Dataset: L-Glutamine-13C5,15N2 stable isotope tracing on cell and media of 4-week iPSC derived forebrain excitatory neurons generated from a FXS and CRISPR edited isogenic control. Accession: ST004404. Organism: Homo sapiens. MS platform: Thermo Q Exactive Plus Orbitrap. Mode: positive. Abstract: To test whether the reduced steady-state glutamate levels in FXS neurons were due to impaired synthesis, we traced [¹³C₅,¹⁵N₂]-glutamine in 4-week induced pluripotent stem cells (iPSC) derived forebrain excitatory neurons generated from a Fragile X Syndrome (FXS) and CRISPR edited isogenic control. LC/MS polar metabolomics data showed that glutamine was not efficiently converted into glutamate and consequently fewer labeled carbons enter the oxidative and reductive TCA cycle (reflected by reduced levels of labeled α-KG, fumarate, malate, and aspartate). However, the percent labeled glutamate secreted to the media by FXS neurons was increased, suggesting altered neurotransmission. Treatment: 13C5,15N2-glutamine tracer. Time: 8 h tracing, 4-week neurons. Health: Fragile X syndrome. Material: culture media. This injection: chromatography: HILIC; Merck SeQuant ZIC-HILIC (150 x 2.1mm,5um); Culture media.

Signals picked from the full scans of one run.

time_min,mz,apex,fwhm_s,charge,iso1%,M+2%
8.91,270.148,9.2e4,25,-,-,-
8.91,168.113,8.2e4,10,-,-,-
8.91,511.096,7.9e4,12,-,-,-
8.91,284.961,5.4e4,40,-,-,-
8.93,164.067,7.2e5,43,-,-,-
8.93,250.627,2.5e5,10,-,-,-
8.93,500.246,2.3e5,12,-,-,-
8.93,417.091,1.9e5,12,-,-,-
8.93,125.038,1.7e5,33,-,-,-
8.93,158.081,1.4e5,32,-,-,-
8.93,194.033,9.1e4,12,-,-,-
8.93,202.108,8.4e4,419,-,-,-
8.93,276.167,8.1e4,16,-,-,-
8.93,122.097,7.7e4,79,-,-,-
8.93,283.130,6.8e4,13,-,-,-
8.93,175.098,6.2e4,17,-,-,-
8.93,165.102,5.1e4,9,-,-,-
8.95,395.109,4.5e5,14,-,-,-
8.95,112.051,3.6e5,17,-,-,-
8.95,445.061,2.0e5,10,-,-,-
8.95,239.106,1.5e5,29,-,-,-
8.95,213.040,1.5e5,12,-,-,-
8.95,428.177,1.2e5,13,-,-,-
8.95,491.109,1.1e5,12,-,-,-
8.95,167.154,7.5e4,134,-,-,-
8.98,100.113,9.9e5,67,-,-,-
8.98,490.112,5.7e5,12,-,-,-
8.98,139.052,2.7e5,7,-,-,-
8.98,90.055,2.4e5,49,-,-,-
8.98,172.072,2.2e5,16,-,-,-
8.98,405.010,1.4e5,14,-,-,-
8.98,195.017,1.1e5,9,-,-,-
8.98,180.044,1.0e5,30,-,-,-
8.98,183.078,8.8e4,76,-,-,-
8.98,257.153,8.2e4,22,-,-,-
8.98,422.035,7.0e4,13,-,-,-
8.98,153.084,6.6e4,32,-,-,-
8.98,326.280,6.5e4,27,-,-,-
8.98,455.076,6.2e4,7,-,-,-
8.98,75.094,4.7e4,20,-,-,-
9.00,267.174,9.1e5,32,1,13,-
9.00,234.025,5.2e5,14,-,-,-
9.00,216.014,4.9e5,14,-,-,-
9.00,423.079,4.2e5,10,-,-,-
9.00,194.085,3.4e5,32,-,-,-
9.00,290.020,2.8e5,13,-,-,-
9.00,227.125,2.8e5,10,-,-,-
9.00,245.113,2.5e5,16,-,-,-
9.00,388.181,1.5e5,19,-,-,-
9.00,168.066,1.4e5,22,-,-,-
9.00,343.164,1.2e5,12,-,-,-
9.00,290.269,8.0e4,32,-,-,-
9.00,353.185,7.6e4,7,-,-,-
9.00,275.039,7.6e4,12,-,-,-
9.00,169.063,7.2e4,9,-,-,-
9.00,176.092,7.1e4,68,-,-,-
9.00,612.090,7.0e4,9,-,-,-
9.00,312.002,6.6e4,9,-,-,-
9.00,173.092,5.6e4,14,-,-,-
9.03,205.084,5.5e5,14,-,-,-
9.03,204.087,4.6e5,14,-,-,-
9.03,609.086,4.2e5,14,1,61,23
9.03,138.055,2.9e5,13,-,-,-
9.03,608.089,2.9e5,14,-,-,-
9.03,187.073,2.8e5,14,-,-,-
9.03,172.116,1.9e5,458,-,-,-
9.03,280.169,1.9e5,26,-,-,-
9.03,237.996,1.8e5,14,-,-,-
9.03,339.264,1.5e5,30,-,-,-
9.03,278.248,1.0e5,32,-,-,-
9.03,127.123,8.5e4,26,-,-,-
9.03,173.129,6.4e4,46,-,-,-
9.03,133.076,5.9e4,14,-,-,-
9.03,113.048,5.7e4,7,-,-,-
9.03,404.023,5.1e4,6,-,-,-
9.03,183.113,5.0e4,27,-,-,-
9.05,428.275,1.9e5,35,-,-,-
9.05,260.053,1.2e5,12,-,-,-
9.05,282.118,1.0e5,12,-,-,-
9.05,279.686,7.4e4,13,-,-,-
9.05,400.244,6.2e4,10,-,-,-
9.05,613.092,6.1e4,7,-,-,-
9.05,97.042,5.8e4,17,-,-,-
9.05,117.139,4.4e4,14,-,-,-
9.07,211.084,9.5e5,14,1,10,-
9.07,284.197,2.5e5,33,-,-,-
9.07,324.059,2.3e5,16,-,-,-
9.07,136.048,1.8e5,16,-,-,-
9.07,631.069,1.4e5,14,-,-,-
9.07,615.154,1.2e5,13,1,46,-
9.07,145.063,9.5e4,19,-,-,-
9.07,212.105,7.6e4,7,-,-,-
9.07,630.071,7.2e4,13,-,-,-
9.07,222.197,6.7e4,20,-,-,-
9.07,289.061,6.4e4,10,-,-,-
9.07,610.183,5.0e4,25,-,-,-
9.07,480.209,4.9e4,6,-,-,-
9.10,561.198,2.7e5,13,1,27,-
9.10,498.220,2.3e5,13,1,31,-
9.10,214.969,1.7e5,9,-,-,-
9.10,192.033,1.2e5,35,-,-,-
9.10,115.064,8.3e4,20,-,-,-
9.10,274.092,5.5e4,10,-,-,-
9.10,206.067,5.1e4,9,-,-,-
9.12,123.041,1.0e6,39,1,13,-
9.12,166.065,1.3e5,29,-,-,-
9.12,151.087,1.0e5,22,-,-,-
9.12,303.178,8.1e4,7,-,-,-
9.12,275.171,8.0e4,6,-,-,-
9.12,188.092,6.3e4,26,-,-,-
9.12,276.119,5.9e4,14,-,-,-
9.12,146.027,5.5e4,9,-,-,-
9.12,377.185,5.4e4,14,-,-,-
9.12,141.051,5.4e4,7,-,-,-
9.12,191.179,5.0e4,23,-,-,-
9.15,139.018,5.1e5,44,-,-,-
9.15,365.105,4.0e5,12,1,15,-
9.15,112.112,1.6e5,14,-,-,-
9.15,128.954,1.5e5,12,-,-,-
9.15,213.976,9.7e4,7,-,-,-
9.15,208.181,9.1e4,17,-,-,-
9.15,217.155,8.2e4,10,-,-,-
9.15,324.217,7.7e4,17,-,-,-
9.15,381.079,7.0e4,9,-,-,-
9.15,178.059,6.6e4,6,-,-,-
9.15,160.181,5.2e4,20,-,-,-
9.15,195.113,5.0e4,9,-,-,-
9.17,234.077,4.6e5,9,-,-,-
9.17,89.108,3.1e5,13,-,-,-
9.17,250.051,3.0e5,7,-,-,-
9.17,158.165,2.5e5,36,-,-,-
9.17,129.139,2.2e5,9,-,-,-
9.17,115.089,1.9e5,14,-,-,-
9.17,204.134,1.7e5,9,-,-,-
9.17,244.098,1.2e5,23,-,-,-
9.17,436.143,9.3e4,6,-,-,-
9.17,149.060,9.1e4,35,-,-,-
9.17,312.178,9.0e4,6,-,-,-
9.17,353.062,8.7e4,7,-,-,-
9.17,218.150,7.9e4,6,-,-,-
9.17,436.342,6.2e4,23,-,-,-
9.17,156.991,6.2e4,29,-,-,-
9.17,263.146,5.8e4,6,-,-,-
9.17,175.119,5.8e4,7,-,-,-
9.17,284.331,4.9e4,14,-,-,-
9.20,185.990,3.2e5,9,-,-,-
9.20,170.012,1.7e5,13,-,-,-
9.20,111.075,1.6e5,32,-,-,-
9.20,262.151,1.3e5,6,-,-,-
9.20,157.074,1.3e5,23,-,-,-
9.20,215.114,1.2e5,10,-,-,-
9.20,93.045,9.8e4,22,-,-,-
9.20,205.022,8.8e4,6,-,-,-
9.20,347.074,8.0e4,6,-,-,-
9.20,212.212,8.0e4,68,-,-,-
9.20,271.143,7.6e4,7,-,-,-
9.20,191.066,6.7e4,17,-,-,-
9.20,186.196,6.0e4,19,-,-,-
9.20,179.982,5.4e4,10,-,-,-
9.22,164.008,9.0e5,13,-,-,-
9.22,277.139,6.8e5,10,1,12,-
9.22,159.149,4.3e5,14,-,-,-
9.22,231.098,3.1e5,16,1,15,-
9.22,327.009,2.1e5,9,-,-,-
9.22,220.004,2.1e5,10,-,-,-
9.22,205.035,1.7e5,12,-,-,-
9.22,483.183,1.3e5,10,-,-,-
9.22,325.092,1.3e5,6,-,-,-
9.22,446.046,1.2e5,7,-,-,-
9.22,349.054,8.2e4,10,-,-,-
9.22,143.118,7.8e4,20,-,-,-
9.22,398.232,6.3e4,10,-,-,-
9.22,353.114,6.2e4,7,-,-,-
9.22,282.156,5.2e4,7,-,-,-
9.22,168.069,5.1e4,17,-,-,-
9.22,238.180,4.8e4,12,-,-,-
9.24,100.112,9.5e5,9,-,-,-
9.24,305.027,4.9e5,9,-,-,-
9.24,424.064,2.9e5,9,-,-,-
9.24,343.012,2.0e5,7,-,-,-
9.24,444.960,1.2e5,4,-,-,-
9.24,120.966,1.1e5,30,-,-,-
9.24,146.092,1.0e5,181,-,-,-
9.24,466.021,9.1e4,9,-,-,-
9.24,167.118,5.5e4,55,-,-,-
9.24,363.135,5.0e4,9,-,-,-
9.27,299.970,2.0e5,7,-,-,-
9.27,401.918,9.8e4,6,-,-,-
9.27,237.164,5.4e4,16,-,-,-
9.27,211.108,4.6e4,16,-,-,-
9.27,163.087,4.4e4,23,-,-,-
9.27,192.138,4.2e4,16,-,-,-
9.29,469.106,9.9e5,12,1,22,7
9.29,422.978,1.8e5,12,-,-,-
9.29,474.123,1.5e5,13,-,-,-
9.29,306.143,1.2e5,13,-,-,-
9.29,472.116,1.1e5,9,-,-,-
9.29,475.120,8.8e4,10,-,-,-
9.29,137.046,6.9e4,17,-,-,-
9.29,567.969,6.7e4,6,-,-,-
9.29,161.993,5.1e4,9,-,-,-
9.29,88.058,4.8e4,32,-,-,-
9.29,173.092,4.6e4,23,-,-,-
9.29,251.166,4.4e4,9,-,-,-
9.32,545.987,1.6e5,9,-,-,-
9.32,524.927,1.2e5,7,-,-,-
9.32,91.030,1.1e5,171,-,-,-
9.32,457.926,8.3e4,9,-,-,-
9.32,143.024,6.8e4,9,-,-,-
9.32,89.068,5.0e4,45,-,-,-
9.34,379.936,3.4e5,17,-,-,-
9.34,502.945,2.9e5,10,-,-,-
9.34,311.101,1.1e5,24,-,-,-
9.34,293.098,8.7e4,45,-,-,-
9.34,142.032,8.6e4,9,-,-,-
9.34,142.022,8.4e4,7,-,-,-
9.34,244.033,6.7e4,13,-,-,-
9.34,186.113,6.1e4,34,-,-,-
9.36,459.903,7.0e5,13,-,-,-
9.36,439.903,8.1e4,16,-,-,-
9.36,256.928,7.7e4,24,-,-,-
9.36,139.052,7.0e4,16,-,-,-
9.36,348.070,6.7e4,10,-,-,-
9.36,318.129,4.5e4,14,-,-,-
9.39,203.007,3.6e5,43,-,-,-
9.39,300.983,1.7e5,16,-,-,-
9.39,481.884,1.7e5,21,-,-,-
9.39,167.082,1.3e5,194,-,-,-
9.39,519.869,1.1e5,11,-,-,-
9.39,235.092,8.4e4,22,-,-,-
9.39,97.029,6.7e4,29,-,-,-
9.39,316.961,6.4e4,30,-,-,-
9.39,373.911,6.3e4,43,-,-,-
9.39,168.102,5.4e4,11,-,-,-
9.39,280.162,5.3e4,32,-,-,-
9.39,309.227,4.9e4,43,-,-,-
9.41,140.011,4.2e5,16,-,-,-
9.41,357.934,2.2e5,30,-,-,-
9.41,196.961,1.1e5,14,-,-,-
9.41,244.085,6.9e4,11,-,-,-
9.41,599.835,6.0e4,11,-,-,-
9.41,259.957,5.0e4,9,-,-,-
9.41,172.112,4.6e4,9,-,-,-
9.41,108.056,4.3e4,9,-,-,-
9.41,215.158,3.9e4,9,-,-,-
9.44,268.103,1.7e5,33,-,-,-
9.44,288.084,1.5e5,13,-,-,-
9.44,263.124,9.6e4,11,-,-,-
9.44,155.010,9.6e4,13,-,-,-
9.44,329.661,9.3e4,14,-,-,-
9.44,111.057,6.8e4,19,-,-,-
9.44,134.045,6.3e4,10,-,-,-
9.44,131.053,5.8e4,19,-,-,-
9.44,212.164,4.7e4,20,-,-,-
9.44,402.056,4.6e4,10,-,-,-
9.44,127.039,4.0e4,10,-,-,-
9.44,195.113,4.0e4,16,-,-,-
9.44,167.107,3.9e4,14,-,-,-
9.46,126.055,7.3e5,23,1,10,-
9.46,98.985,5.9e5,16,-,-,-
9.46,110.060,4.5e5,21,-,-,-
9.46,335.074,3.8e5,13,-,-,-
9.46,243.026,1.8e5,20,-,-,-
9.46,145.050,7.0e4,13,-,-,-
9.46,142.050,6.0e4,30,-,-,-
9.46,120.056,5.8e4,13,-,-,-
9.46,184.133,5.6e4,30,-,-,-
9.46,149.064,5.1e4,14,-,-,-
9.46,133.097,4.9e4,32,-,-,-
9.46,173.165,4.5e4,10,-,-,-
9.46,209.165,3.9e4,17,-,-,-
9.48,146.980,3.7e5,65,-,-,-
9.48,433.887,1.6e5,19,-,-,-
9.48,109.029,1.1e5,11,-,-,-
9.48,252.063,9.5e4,10,-,-,-
9.48,304.079,8.8e4,11,-,-,-
9.48,151.071,6.8e4,23,-,-,-
9.48,395.877,6.8e4,11,-,-,-
9.48,170.081,6.2e4,26,-,-,-
9.48,116.011,5.8e4,17,-,-,-
9.48,154.074,4.8e4,7,-,-,-
9.48,133.060,4.3e4,14,-,-,-
9.51,144.982,8.2e5,75,-,-,-
9.51,336.894,6.0e5,23,-,-,-
9.51,276.155,4.7e5,13,1,14,-
9.51,209.059,1.6e5,23,-,-,-
9.51,314.105,9.3e4,43,-,-,-
9.51,338.076,8.7e4,21,-,-,-
9.51,248.088,5.6e4,11,-,-,-
9.51,166.123,5.4e4,16,-,-,-
9.51,658.740,5.4e4,10,-,-,-
9.53,461.918,1.9e5,20,-,-,-
9.53,283.019,1.1e5,17,-,-,-
9.53,556.793,9.5e4,21,-,-,-
9.53,476.827,9.4e4,21,-,-,-
9.53,181.097,8.2e4,140,-,-,-
9.53,454.816,7.5e4,16,-,-,-
9.53,105.063,5.8e4,34,-,-,-
9.53,208.170,5.5e4,43,-,-,-
9.53,234.149,4.6e4,13,-,-,-
9.53,200.237,4.1e4,7,-,-,-
9.53,383.218,3.9e4,14,-,-,-
9.55,133.125,3.9e5,7,-,-,-
9.55,131.082,2.6e5,17,-,-,-
9.55,133.105,7.3e4,63,-,-,-
9.55,237.164,5.1e4,9,-,-,-
9.55,180.138,5.0e4,11,-,-,-
9.55,178.098,4.7e4,17,-,-,-
9.58,223.075,9.0e5,16,1,6,6
9.58,438.842,5.5e5,20,-,-,-
9.58,82.066,1.1e5,257,-,-,-
9.58,104.100,1.1e5,17,-,-,-
9.58,104.118,8.9e4,14,-,-,-
9.58,104.073,8.2e4,10,-,-,-
9.58,133.076,6.7e4,36,-,-,-
9.58,456.840,6.4e4,17,-,-,-
9.58,135.060,6.3e4,21,-,-,-
9.58,654.769,5.9e4,11,-,-,-
9.58,310.097,5.4e4,24,-,-,-
9.58,228.171,5.3e4,46,-,-,-
9.58,178.086,4.7e4,26,-,-,-
9.58,85.041,4.2e4,9,-,-,-
9.60,100.112,9.1e5,19,-,-,-
9.60,118.087,7.3e5,17,-,-,-
9.60,319.072,6.0e5,11,1,10,-
9.60,414.884,2.0e5,27,-,-,-
9.60,460.824,1.7e5,14,-,-,-
9.60,396.861,1.5e5,21,-,-,-
9.60,498.809,8.5e4,19,-,-,-
9.60,578.775,7.0e4,17,-,-,-
9.60,209.190,5.3e4,23,-,-,-
9.60,108.056,4.7e4,13,-,-,-
9.63,172.144,2.6e5,17,-,-,-
9.63,358.876,1.6e5,24,-,-,-
9.63,140.053,1.4e5,14,-,-,-
9.63,237.016,1.1e5,10,-,-,-
9.63,183.975,8.4e4,39,-,-,-
9.63,341.054,7.9e4,7,-,-,-
9.63,128.144,6.8e4,37,-,-,-
9.63,135.092,6.3e4,33,-,-,-
9.63,245.057,6.0e4,10,-,-,-
9.63,126.128,5.2e4,47,-,-,-
9.63,127.123,4.6e4,11,-,-,-
9.65,447.067,3.8e5,11,-,-,-
9.65,105.104,3.2e5,14,-,-,-
9.65,389.132,2.7e5,13,-,-,-
9.65,324.059,2.4e5,11,-,-,-
9.65,448.065,1.2e5,9,-,-,-
9.65,132.115,1.2e5,16,-,-,-
9.65,273.037,9.7e4,11,-,-,-
9.65,149.060,9.2e4,27,-,-,-
9.65,206.055,6.1e4,10,-,-,-
9.65,379.915,5.6e4,10,-,-,-
9.65,170.081,4.3e4,11,-,-,-
9.65,279.101,4.2e4,16,-,-,-
9.67,219.005,2.3e5,13,-,-,-
9.67,325.056,9.0e4,13,-,-,-
9.67,313.029,8.2e4,9,-,-,-
9.67,160.097,6.9e4,76,-,-,-
9.67,259.190,5.6e4,9,-,-,-
9.67,126.103,5.5e4,27,-,-,-
9.67,240.142,4.7e4,45,-,-,-
9.67,198.087,4.6e4,19,-,-,-
9.67,127.062,4.5e4,17,-,-,-
9.70,104.111,4.2e5,11,-,-,-
9.70,708.511,9.1e4,37,-,-,-
9.70,104.096,8.2e4,16,-,-,-
9.70,262.139,6.3e4,17,-,-,-
9.70,115.050,5.5e4,33,-,-,-
9.72,206.139,1.7e5,456,-,-,-
9.72,303.047,1.2e5,13,-,-,-
9.72,243.074,9.0e4,17,-,-,-
9.72,75.094,6.3e4,50,-,-,-
9.72,400.244,6.2e4,56,-,-,-
9.72,418.842,5.9e4,13,-,-,-
9.72,170.092,5.4e4,49,-,-,-
9.72,183.113,5.0e4,22,-,-,-
9.75,91.095,8.8e4,30,-,-,-
9.75,97.029,7.9e4,6,-,-,-
9.75,195.088,6.1e4,23,-,-,-
9.75,200.128,4.9e4,11,-,-,-
9.77,455.090,7.3e4,6,-,-,-
9.77,122.060,5.4e4,17,-,-,-
9.77,166.123,4.9e4,10,-,-,-
9.79,461.188,2.6e5,13,-,-,-
9.79,553.061,1.7e5,22,-,-,-
9.79,220.118,9.3e4,125,-,-,-
9.79,562.154,8.9e4,10,-,-,-
9.79,206.067,5.6e4,30,-,-,-
9.79,88.040,5.4e4,12,-,-,-
9.79,311.269,5.2e4,10,-,-,-
9.79,84.064,5.1e4,10,-,-,-
9.79,295.205,4.4e4,13,-,-,-
9.79,203.184,4.3e4,14,-,-,-
9.82,198.028,9.9e5,13,-,-,-
9.82,584.089,3.0e5,16,1,48,25
9.82,214.099,1.1e5,33,-,-,-
9.82,186.016,1.0e5,10,-,-,-
9.82,209.165,1.0e5,56,-,-,-
9.82,220.009,9.1e4,12,-,-,-
